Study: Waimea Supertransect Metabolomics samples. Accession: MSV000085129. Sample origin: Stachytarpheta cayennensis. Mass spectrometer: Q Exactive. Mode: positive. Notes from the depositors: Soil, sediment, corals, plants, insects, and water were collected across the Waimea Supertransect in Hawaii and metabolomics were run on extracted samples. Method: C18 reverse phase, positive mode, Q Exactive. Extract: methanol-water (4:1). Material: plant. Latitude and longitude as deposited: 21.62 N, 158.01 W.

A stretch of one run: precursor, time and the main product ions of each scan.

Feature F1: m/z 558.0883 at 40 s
144.9581 9
173.9607 25
174.9690 21
185.9608 38
186.9687 63
198.9689 14
199.9767 7
203.9713 29
204.9796 5
210.9673 9
215.9710 25
216.9792 30
233.9822 13
234.9909 5
275.9925 33
277.0002 57
287.9915 10
288.9996 15
306.0043 8
307.0121 11
336.0152 8
337.0223 24
378.0273 7
379.0316 100
379.0801 6
396.0349 22
397.0434 23
439.0524 85

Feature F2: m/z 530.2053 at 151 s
85.0293 5
102.0811 4
128.9140 4
137.0593 6
201.1274 100
211.1122 16
217.1222 8
219.1375 22
229.1222 55
231.1374 5
247.1322 49
257.1567 5
303.7259 4
331.0985 10
332.1036 16
350.1422 6

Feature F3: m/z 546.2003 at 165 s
85.0288 3
120.9956 9
132.0113 4
138.0220 31
199.1116 42
200.1194 4
201.1275 5
211.1119 5
217.1222 15
227.1070 8
229.1221 62
230.1299 100
245.1166 28
261.0931 15
348.1266 5

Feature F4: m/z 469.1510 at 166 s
80.0449 1
97.0293 1
113.9020 1
115.1247 1
126.8269 1
283.1205 11
315.1098 7
327.1635 1
363.0916 1
387.1808 3
405.1920 19
423.0564 2
451.1415 3
469.1535 100

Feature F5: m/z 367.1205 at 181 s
128.0706 12
129.0742 6
156.0933 3
171.1167 3
184.0881 4
199.1116 100
200.1193 8
201.1270 4
211.1115 7
215.1064 5
229.1221 77
230.1299 57

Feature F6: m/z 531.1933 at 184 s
170.1087 3
185.1323 7
187.1112 3
201.1271 25
213.1272 94
214.1308 4
231.1377 87
232.1453 100

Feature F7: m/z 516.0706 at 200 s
187.1117 4
191.0701 16
215.1428 64
232.9895 4
233.1533 100
263.9712 8
265.0151 3
277.9868 4
307.9971 6
309.0055 3

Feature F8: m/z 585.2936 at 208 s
133.0649 8
177.0545 10
195.0651 87
247.1325 8
585.2878 100

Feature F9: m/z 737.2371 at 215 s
95.0856 7
173.0593 7
173.1332 6
181.0491 41
201.1271 19
215.1436 17
217.0480 22
259.0551 6
279.6986 7
737.2405 100

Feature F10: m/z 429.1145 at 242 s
147.0445 3
161.0239 3
173.0238 5
175.0394 5
177.0557 3
189.0556 5
191.0330 10
191.0706 4
192.0391 100
193.0504 4
205.0488 10
207.0652 7
223.0597 13
229.0486 5
235.1704 4
260.0660 5
397.0901 5

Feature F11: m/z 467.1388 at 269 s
197.0208 26
229.0470 100
261.0729 6
359.0895 3
435.1050 3

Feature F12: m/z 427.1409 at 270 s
105.0701 8
133.0648 17
161.0596 100
189.0544 17
191.0701 6
193.0857 7
207.0650 12
221.0806 66

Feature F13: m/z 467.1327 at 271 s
197.0208 26
198.0285 25
201.0517 3
202.0599 4
229.0469 100
261.0731 25
359.0883 9
391.1150 7
435.1051 6
439.1373 3

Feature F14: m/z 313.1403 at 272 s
84.0362 6
174.9007 11
213.1262 6
248.9009 23
266.9122 8
281.0799 8
313.1404 100

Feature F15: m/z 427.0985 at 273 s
133.0285 20
147.0440 8
151.0391 3
161.0233 95
161.0594 10
165.0545 14
175.0390 15
179.0340 6
189.0179 3
189.0540 5
191.0702 6
193.0495 100
203.0692 5
205.0493 6
207.0650 30
221.0444 11
221.0794 7
251.0704 4
279.0652 3
289.0487 6
317.0447 6
349.0703 4
367.0808 32
377.0663 4
395.0738 12

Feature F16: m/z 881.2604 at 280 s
198.0293 5
229.0470 100
244.0726 4
245.0782 8
391.1142 26
405.0953 4
409.1256 3
419.1104 6
423.1396 4
437.1199 13
451.1353 21
469.1465 30

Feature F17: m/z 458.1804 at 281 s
81.0704 3
115.0869 4
123.1172 4
147.0441 5
175.0390 14
179.0850 4
193.0494 12
207.0648 34
221.0962 9
232.0662 3
249.0934 9
277.0852 10
309.1118 72
337.1066 100

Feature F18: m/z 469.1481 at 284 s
197.0211 12
198.0286 17
199.0364 15
202.0597 3
213.0520 20
217.0834 30
229.0469 59
231.0627 14
245.0782 100
282.0497 3
373.0689 9
377.0992 7
391.1153 5
395.1470 4
405.0937 24
409.1266 15
419.1121 9
423.1409 6
437.1203 34
451.1360 28
469.1470 12

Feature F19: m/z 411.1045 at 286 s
145.0287 7
173.0234 16
187.0385 20
189.0545 23
191.0342 11
191.0703 8
205.0495 100
206.0580 18
207.0650 16
207.0819 6
219.0652 12
235.0750 10
263.0690 23
273.0576 6
291.0651 28
301.0498 10
305.0801 8
319.0602 34
323.0915 10
329.0441 10
333.0741 14
347.0549 17
351.0853 17
361.0711 16
365.0655 9
379.0760 20
393.0957 25
411.1055 52

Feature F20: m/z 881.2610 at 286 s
106.0018 4
156.8771 4
180.2049 5
197.0222 16
198.0288 8
209.1481 4
209.7517 4
229.0470 100
230.0568 5
231.0633 12
286.1382 4
322.7841 4
365.8559 5
373.0693 13
391.1170 10
405.0963 15
419.1127 6
435.1057 7
437.1202 46
437.1740 5
451.1371 15
469.1484 26

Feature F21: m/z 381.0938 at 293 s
188.0453 4
189.0538 4
190.0786 3
191.0864 5
202.0611 8
219.0819 7
247.0749 15
249.0933 3
275.0700 36
293.0803 4
303.0649 100
307.0947 12
321.0760 4
331.0601 23
335.0916 13
353.1023 4
353.1374 14
363.0859 63
363.1285 4
381.0909 4

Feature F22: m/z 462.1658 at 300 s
133.0647 3
147.0439 11
161.0596 4
175.0388 28
193.0494 24
207.0650 100
265.0855 5
293.0805 5
297.1117 5
325.1066 7
353.1014 9

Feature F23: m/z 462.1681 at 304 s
147.0440 7
175.0389 20
193.0494 13
207.0651 100
221.0803 4

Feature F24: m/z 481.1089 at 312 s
158.1849 5
215.0321 17
227.0722 9
243.0259 25
244.0347 6
245.0403 8
245.0779 9
247.0572 49
275.0574 27
275.0872 34
437.1606 12
443.2380 6
449.0823 7
481.1098 100

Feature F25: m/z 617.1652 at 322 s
145.0285 4
173.0240 8
175.0394 7
191.0342 10
205.0493 100
206.0569 13
207.0653 41
219.0642 3
233.0441 4
247.0742 4
275.0715 4
291.0654 8
319.0605 9
335.0911 42
347.0559 7
351.0840 3
361.0712 8
379.0811 14

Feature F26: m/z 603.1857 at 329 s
131.0491 3
159.0439 36
189.0545 24
191.0701 100
259.0762 3
365.1004 10
397.1266 10
603.1852 3

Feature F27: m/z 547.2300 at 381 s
153.9955 6
241.0844 8
243.0992 6
257.1146 10
258.0870 8
269.0781 99
283.0942 10
284.1027 21
285.1096 16
286.1174 100
310.2646 9
310.2968 9
477.5277 6

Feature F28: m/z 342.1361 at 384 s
84.9601 34
291.1283 8
301.0771 7
301.1095 27
319.1209 100
335.0123 3
337.1327 11
342.1382 11

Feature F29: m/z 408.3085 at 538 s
81.0190 90
94.0268 38
95.0346 5
108.0426 8
122.0581 9
136.0739 11
150.0886 18
151.0970 4
164.1045 19
178.1200 18
192.1359 19
206.1165 4
206.1521 19
221.1749 26
236.1619 6
248.1630 14
250.1774 100
266.1724 23
310.2344 6

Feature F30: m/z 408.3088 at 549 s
81.0190 94
94.0268 48
108.0421 7
114.8675 5
124.0374 5
136.0732 20
150.0889 18
164.1046 21
178.1201 25
188.0522 5
192.1358 15
206.1516 13
221.1748 22
233.0481 6
236.1630 7
248.1612 7
250.1771 100
266.1730 24
310.1951 6
310.2326 9

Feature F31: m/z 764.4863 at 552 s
253.1196 16
493.3272 15
516.8786 3
723.4590 100

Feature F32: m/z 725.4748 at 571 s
111.8537 4
136.1634 5
188.1182 4
253.1189 41
404.1078 5
411.0912 5
495.3443 100
707.5211 5
725.4737 27

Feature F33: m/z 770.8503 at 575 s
90.9771 45
158.9639 60
226.9283 5
226.9510 100
310.2329 3
362.9259 9
430.9123 8

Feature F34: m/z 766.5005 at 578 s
253.1196 13
495.3439 17
725.4744 100

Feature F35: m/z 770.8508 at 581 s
90.9771 47
158.9640 58
226.9512 100
362.9257 14
430.9134 6

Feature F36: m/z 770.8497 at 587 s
90.9771 60
158.9640 68
226.9513 100
362.9253 10
430.9144 4

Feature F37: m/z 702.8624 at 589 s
90.9771 53
158.9640 63
226.9512 100
294.9367 3
362.9262 12

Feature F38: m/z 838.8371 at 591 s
90.9771 47
158.9640 71
226.9512 100
294.9379 5
362.9255 17
430.9131 8
543.4340 3

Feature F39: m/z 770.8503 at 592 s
90.9771 57
158.9639 67
226.9513 100
294.9389 3
362.9257 18
430.9149 5

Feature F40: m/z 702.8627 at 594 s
90.9771 52
158.9640 65
226.9512 100
362.9260 14
430.9133 3

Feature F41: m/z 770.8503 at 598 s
90.9770 55
158.9639 65
226.9512 100
362.9254 12
430.9127 4

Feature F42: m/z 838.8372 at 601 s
90.9771 42
158.9639 63
226.9513 100
294.9396 3
362.9253 19
430.9118 7

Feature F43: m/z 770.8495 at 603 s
90.9771 50
158.9639 66
226.9512 100
362.9250 14
430.9138 4

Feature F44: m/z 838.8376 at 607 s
90.9771 45
158.9640 62
226.9512 100
362.9254 16
430.9123 11

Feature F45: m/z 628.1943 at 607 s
91.0579 28
114.0733 4
149.0446 10
167.0553 9
223.0634 49
225.0429 26
227.0216 6
268.9780 15
281.0510 12
283.0302 3
285.0093 56
297.0811 4
299.0614 32
341.0175 3
355.0696 100
359.0281 18
371.1009 23
373.0799 5
429.0881 6

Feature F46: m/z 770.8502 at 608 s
90.9771 45
158.9640 59
226.9513 100
362.9255 13
430.9130 5

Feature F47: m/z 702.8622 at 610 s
90.9770 49
158.9639 63
226.9511 100
362.9257 14

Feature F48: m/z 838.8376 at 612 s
90.9771 50
158.9639 60
226.9512 100
362.9257 18
430.9140 7

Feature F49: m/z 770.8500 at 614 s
90.9771 54
158.9639 68
226.9512 100
362.9263 13
430.9140 4

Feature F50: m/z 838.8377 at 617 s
90.9770 49
158.9641 62
226.9512 100
294.9373 3
362.9261 19
430.9128 9

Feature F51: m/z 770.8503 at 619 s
90.9771 44
158.9639 59
226.9512 100
362.9256 13
430.9143 5
